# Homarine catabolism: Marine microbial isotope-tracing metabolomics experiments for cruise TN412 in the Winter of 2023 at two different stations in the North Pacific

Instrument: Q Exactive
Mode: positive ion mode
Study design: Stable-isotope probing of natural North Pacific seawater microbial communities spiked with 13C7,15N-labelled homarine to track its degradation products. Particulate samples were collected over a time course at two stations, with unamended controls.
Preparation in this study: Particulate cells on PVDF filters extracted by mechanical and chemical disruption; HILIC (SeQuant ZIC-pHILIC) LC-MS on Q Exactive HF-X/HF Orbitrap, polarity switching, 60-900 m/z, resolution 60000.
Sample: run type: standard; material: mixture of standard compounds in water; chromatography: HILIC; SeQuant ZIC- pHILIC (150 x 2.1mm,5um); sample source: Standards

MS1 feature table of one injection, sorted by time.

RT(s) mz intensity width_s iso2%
548 100.040 2.1e5 4 -
548 137.046 1.8e5 4 -
548 273.147 1.6e5 4 -
548 244.119 1.4e5 4 -
548 157.097 1.3e5 5 -
548 111.067 1.2e5 8 -
548 270.148 1.2e5 8 -
548 217.108 1.1e5 4 -
548 168.069 1.0e5 5 -
548 191.111 1.0e5 10 -
548 154.061 1.0e5 4 -
548 91.051 8.6e4 8 -
548 72.045 7.9e4 11 -
548 279.159 7.2e4 10 -
548 170.129 5.6e4 13 -
548 60.056 5.6e4 4 -
548 196.082 5.4e4 11 -
549 244.060 1.6e5 13 -
549 243.026 8.1e4 7 -
549 243.101 7.4e4 9 -
549 323.020 5.6e4 10 -
549 202.000 5.4e4 7 -
549 221.044 4.1e4 8 -
549 395.090 3.4e4 10 -
549 114.128 3.3e4 44 -
549 301.017 3.0e4 8 -
550 373.107 2.5e5 11 -
550 113.109 1.1e5 6 -
550 203.034 8.3e4 9 -
550 141.037 5.4e4 6 -
550 594.198 3.1e4 9 -
550 465.169 1.2e5 11 -
550 102.034 4.6e4 19 -
550 223.994 4.5e4 12 -
550 60.058 3.6e4 65 -
551 195.088 2.5e5 4 -
551 144.077 2.2e5 12 -
551 141.066 2.1e5 11 -
551 100.040 2.1e5 4 -
551 236.114 2.0e5 7 -
551 233.114 1.8e5 4 -
551 81.045 1.7e5 4 -
551 137.046 1.4e5 4 -
551 217.108 1.4e5 4 -
551 60.045 1.4e5 68 -
551 244.119 1.3e5 4 -
551 117.103 1.1e5 12 -
551 88.051 8.3e4 6 -
551 141.114 6.9e4 4 -
551 226.108 6.5e4 20 -
551 91.042 4.9e4 16 -
552 222.112 3.5e4 19 -
553 245.083 1.4e5 55 -
555 113.110 1.3e5 17 -
555 97.089 3.5e4 31 -
555 184.046 3.0e4 8 -
555 98.985 3.0e4 22 -
555 212.033 2.9e4 10 -
555 127.075 2.5e4 6 -
556 64.017 4.0e4 40 -
557 392.038 5.3e4 14 -
557 226.937 3.0e4 6 -
557 373.055 2.8e4 11 -
557 142.123 2.5e4 6 -
559 165.071 4.0e4 33 -
561 372.051 2.0e5 14 -
561 141.113 2.8e4 6 -
561 276.093 2.8e4 17 -
561 112.062 5.5e4 21 -
561 215.081 3.5e4 7 -
561 126.041 2.5e4 7 -
562 140.107 3.4e4 22 -
562 149.117 3.3e4 40 -
562 412.068 2.7e4 6 -
562 238.023 2.7e4 10 -
562 123.007 2.6e4 12 -
563 220.106 1.3e5 17 -
563 240.960 7.9e4 13 -
563 111.039 4.1e4 8 -
563 94.547 4.0e4 19 -
563 87.064 2.8e4 13 -
564 152.047 4.4e4 22 -
564 356.977 3.7e4 5 -
564 226.053 3.4e4 42 -
564 120.066 3.3e4 39 -
564 340.348 2.8e4 6 -
565 200.980 2.3e5 10 -
565 105.074 1.7e5 117 -
565 261.039 1.3e5 9 -
565 220.012 6.6e4 8 -
565 199.121 6.6e4 11 -
565 297.049 4.7e4 70 -
565 241.004 4.4e4 43 -
565 299.985 3.8e4 8 -
565 222.962 3.6e4 6 -
565 126.092 3.0e4 34 -
565 116.017 2.5e4 9 -
566 241.994 5.8e4 11 -
566 260.005 5.0e4 10 -
566 283.150 3.5e4 10 -
570 506.217 3.5e4 10 -
570 384.358 3.2e4 9 -
570 172.097 2.7e4 28 -
570 120.056 2.7e4 11 -
571 82.538 1.0e5 34 -
571 315.158 9.1e4 28 -
571 103.055 7.7e4 16 -
571 259.148 5.0e4 52 -
571 123.007 3.5e4 33 -
571 230.248 3.3e4 35 -
571 373.107 2.7e4 5 -
572 455.167 2.5e5 17 -
572 250.051 2.0e5 28 -
572 91.055 1.7e5 106 -
572 312.041 1.4e5 95 -
572 380.107 1.1e5 10 -
572 339.093 9.2e4 8 -
572 260.053 8.3e4 20 -
572 257.153 7.5e4 38 -
572 379.073 5.5e4 13 -
572 199.169 4.2e4 17 -
572 115.095 3.6e4 69 -
572 199.181 3.5e4 30 -
572 232.097 3.5e4 9 -
572 268.104 3.5e4 8 -
572 111.039 3.2e4 29 -
572 180.044 2.9e4 37 -
572 112.421 2.8e4 17 -
572 186.091 2.4e4 11 -
572 445.165 9.6e4 17 -
572 95.050 7.9e4 17 -
572 278.102 6.5e4 12 -
572 261.121 4.7e4 33 -
572 381.109 4.7e4 7 -
572 361.075 3.2e4 9 -
572 164.136 3.1e4 15 -
572 366.373 2.7e4 13 -
573 166.086 1.3e5 14 -
573 358.125 1.2e5 12 -
573 142.055 2.8e4 27 -
573 207.059 2.8e4 6 -
573 423.183 2.5e4 11 -
574 116.002 4.0e4 19 -
574 112.175 3.9e4 6 -
574 87.064 2.5e4 8 -
575 121.084 3.7e4 11 -
576 113.110 1.4e5 9 -
576 106.087 1.1e5 145 -
576 77.039 4.7e4 96 -
576 273.148 3.6e4 20 -
577 368.097 3.8e4 42 -
577 310.311 3.2e4 25 -
577 340.348 2.9e4 20 -
579 113.109 1.2e5 11 -
579 159.076 3.6e4 18 -
580 102.128 1.1e5 24 -
580 517.169 5.8e4 15 -
580 170.092 3.8e4 15 -
580 103.051 3.1e4 25 -
581 106.065 2.4e4 11 -
582 135.030 9.0e4 6 -
583 153.041 4.2e4 13 -
583 212.033 3.7e4 31 -
583 185.077 3.4e4 21 -
583 160.097 2.7e4 32 -
583 165.067 1.2e5 52 -
583 347.107 8.0e4 15 -
583 589.172 5.4e4 10 -
583 195.974 3.2e4 23 -
583 95.019 2.9e4 50 -
583 171.138 2.6e4 40 -
584 95.050 9.0e4 8 -
584 342.152 5.5e4 12 -
584 527.171 5.0e4 14 -
584 159.030 5.0e4 51 -
584 230.248 3.6e4 13 -
585 112.421 2.9e4 12 -
585 111.117 2.5e4 11 -
585 164.136 2.4e4 19 -
586 153.054 1.0e5 13 -
586 387.087 5.9e4 12 -
586 111.092 4.0e4 8 -
587 388.121 1.0e5 15 -
587 143.049 9.1e4 52 -
587 328.063 7.7e4 13 -
587 340.029 3.1e4 23 -
588 186.944 1.1e5 30 -
588 341.104 5.4e4 21 -
588 110.035 4.1e4 11 -
588 91.042 3.8e4 22 -
588 60.057 3.2e4 14 -
588 567.190 2.8e4 6 -
589 107.071 4.0e4 14 -
589 162.929 3.7e4 8 -
589 236.953 2.7e4 7 -
589 239.149 2.5e4 6 -
590 199.041 3.7e4 17 -
590 124.004 3.6e4 11 -
590 114.128 2.9e4 19 -
590 135.102 2.6e4 6 -
590 89.108 2.5e4 23 -
591 244.935 3.2e4 20 -
591 223.987 2.8e4 10 -
591 140.107 2.6e4 20 -
591 221.023 2.5e4 6 -
592 274.057 9.0e4 43 -
592 154.948 3.0e4 5 -
593 113.109 1.1e5 12 -
593 310.310 2.9e4 7 -
593 87.092 2.9e4 19 -
593 269.011 2.6e4 16 -
593 180.045 2.5e4 5 -
593 141.113 2.5e4 5 -
593 142.123 2.5e4 7 -
594 275.091 1.3e5 61 -
594 112.175 3.1e4 16 -
595 158.015 4.0e4 17 -
595 96.958 3.3e4 32 -
595 178.963 2.6e4 10 -
596 219.989 3.7e4 20 -
597 259.008 2.7e4 11 -
597 237.987 5.1e4 22 -
597 94.547 4.9e4 22 -
597 60.058 4.5e4 7 -
598 103.087 2.3e5 3 -
598 123.055 2.1e5 4 -
598 195.124 1.9e5 4 -
598 100.040 1.7e5 5 -
598 233.113 1.6e5 5 -
598 236.114 1.5e5 4 -
598 90.092 1.5e5 221 -
598 87.056 1.5e5 4 -
598 244.118 1.3e5 6 -
598 105.070 1.2e5 13 -
598 217.108 1.2e5 4 -
598 111.067 1.1e5 4 -
598 168.069 1.0e5 5 -
598 136.062 9.3e4 9 -
598 105.067 6.9e4 8 -
598 97.089 4.1e4 5 -
598 257.267 3.9e4 36 -
598 179.997 3.8e4 19 -
599 120.972 1.1e5 44 -
599 116.071 6.7e4 14 -
599 353.936 5.8e4 7 -
599 160.023 4.5e4 7 -
599 112.421 4.2e4 6 -
599 149.117 3.0e4 7 -
600 143.004 4.0e4 5 -
600 184.030 3.6e4 5 -
601 338.056 4.9e4 8 -
601 64.017 4.2e4 15 -
603 68.050 1.3e5 10 -
603 114.119 1.1e5 66 -
603 140.004 6.3e4 15 -
604 102.022 5.1e4 16 -
605 165.071 8.6e4 22 -
605 131.709 6.5e4 13 -
605 123.983 6.1e4 13 -
605 197.009 6.0e4 23 -
606 92.071 7.8e4 21 -
606 215.088 6.6e4 9 -
607 73.066 5.7e4 37 -
607 124.029 4.4e4 22 -
608 95.044 9.9e4 28 -
608 142.638 9.0e4 13 -
608 98.084 6.8e4 11 -
608 143.527 6.7e4 13 -
609 199.997 1.5e5 12 -
610 134.109 1.3e5 13 -
610 455.167 9.2e4 9 -
610 201.135 8.8e4 14 -
610 217.089 5.4e4 35 -
610 150.078 5.4e4 6 -
610 199.170 4.6e4 14 -
610 122.097 4.4e4 13 -
611 73.077 2.3e5 4 -
611 112.087 2.0e5 5 -
611 194.118 1.3e5 182 -
611 260.055 1.2e5 11 -
611 140.082 1.1e5 3 -
611 84.045 8.2e4 13 -
611 311.058 5.9e4 7 -
611 355.009 5.2e4 6 -
612 95.025 9.0e4 14 -
612 343.296 3.8e4 13 -
612 219.028 2.1e5 14 -
612 241.011 9.2e4 16 -
612 91.030 7.4e4 28 -
612 165.114 6.4e4 11 -
612 77.039 5.7e4 24 -
612 300.035 4.4e4 6 -
612 98.061 3.7e4 8 -
612 180.044 3.6e4 9 -
612 173.059 3.4e4 6 -
613 528.240 7.8e4 12 -
613 348.071 3.7e4 10 -
613 140.107 3.7e4 4 -
614 315.158 9.2e4 23 -
614 158.081 2.8e4 6 -
615 407.166 1.3e5 18 -
615 470.235 1.0e5 19 -
615 483.230 7.9e4 16 -
615 439.102 7.2e4 6 -
615 244.118 6.1e4 18 -
615 871.328 6.0e4 6 -
615 228.233 4.2e4 7 -
615 111.805 3.3e4 5 -
615 109.076 2.6e4 6 -
616 126.055 8.5e4 30 -
616 463.133 7.6e4 11 -
616 111.067 5.2e4 30 -
616 324.077 5.0e4 12 -
617 142.086 4.7e4 9 -
618 808.140 7.4e4 15 -
618 112.062 4.6e4 25 -
619 284.295 7.1e4 14 -
619 399.109 5.0e4 13 -
619 313.176 4.8e4 11 -
620 479.095 6.2e4 20 -
620 318.112 5.9e4 11 -
620 161.096 5.7e4 37 -
621 95.050 9.5e4 31 -
621 135.456 8.4e4 4 -
621 220.133 5.6e4 12 -
621 73.533 4.7e4 7 -
621 116.002 4.1e4 31 -
621 112.421 3.4e4 11 -
622 113.109 1.4e5 26 -
622 134.641 8.7e4 9 -
622 120.024 7.2e4 11 -
622 443.082 6.7e4 10 -
622 226.108 6.3e4 21 -
622 127.073 6.1e4 62 -
622 61.011 5.8e4 12 -
622 251.985 5.6e4 37 -
622 400.244 5.5e4 35 -
622 62.019 5.0e4 8 -
622 110.097 4.8e4 24 -
622 259.148 4.0e4 12 -
623 404.571 1.2e5 18 -
623 213.094 1.2e5 23 -
623 159.076 1.1e5 12 -
623 489.181 7.4e4 15 -
623 96.081 6.8e4 51 -
623 368.098 6.7e4 11 -
623 284.197 5.6e4 22 -
623 159.031 4.4e4 32 -
623 339.264 3.9e4 24 -
623 382.130 3.2e4 5 -
624 73.029 6.2e4 12 -
624 114.055 4.4e4 8 -
624 110.061 2.8e4 13 -
624 318.103 9.6e4 12 -
624 94.547 5.6e4 14 -
624 265.177 5.0e4 34 -
624 90.526 4.8e4 6 -
624 134.931 4.7e4 8 -
624 290.269 4.3e4 19 -
624 115.095 2.5e4 16 -
625 84.012 1.1e5 56 -
625 341.104 3.6e4 6 -
626 223.063 2.1e5 11 -
626 64.017 3.9e4 13 -
627 316.161 1.6e5 9 -
627 358.171 1.3e5 13 -
627 75.045 5.4e4 13 -
627 195.088 4.5e4 11 -
627 97.040 4.3e4 20 -
627 701.258 3.9e4 5 -
627 313.176 3.8e4 17 -
628 97.029 9.2e4 7 -
628 531.190 6.1e4 7 -
628 127.039 5.8e4 8 -
628 299.071 5.5e4 9 -
628 139.050 4.0e4 12 -
628 199.169 3.9e4 16 -
628 109.029 3.9e4 9 -
628 112.175 3.8e4 9 -
629 85.029 1.3e5 10 -
629 95.050 8.0e4 12 -
629 299.059 7.6e4 14 -
630 191.111 2.5e4 10 -
631 122.097 4.2e4 16 -
631 223.097 3.4e4 21 -
631 248.170 3.3e4 18 -
631 164.136 2.5e4 13 -
632 126.066 1.9e5 4 -
632 84.056 1.8e5 4 -
632 122.072 1.7e5 4 -
632 85.077 1.6e5 4 -
632 117.066 1.5e5 4 -
632 123.067 1.3e5 6 -
632 113.071 1.3e5 4 -
632 136.087 1.3e5 4 -
632 112.051 1.1e5 7 -
632 89.072 1.1e5 4 -
632 150.078 1.1e5 5 -
632 128.082 1.0e5 6 -
632 142.061 8.0e4 3 -
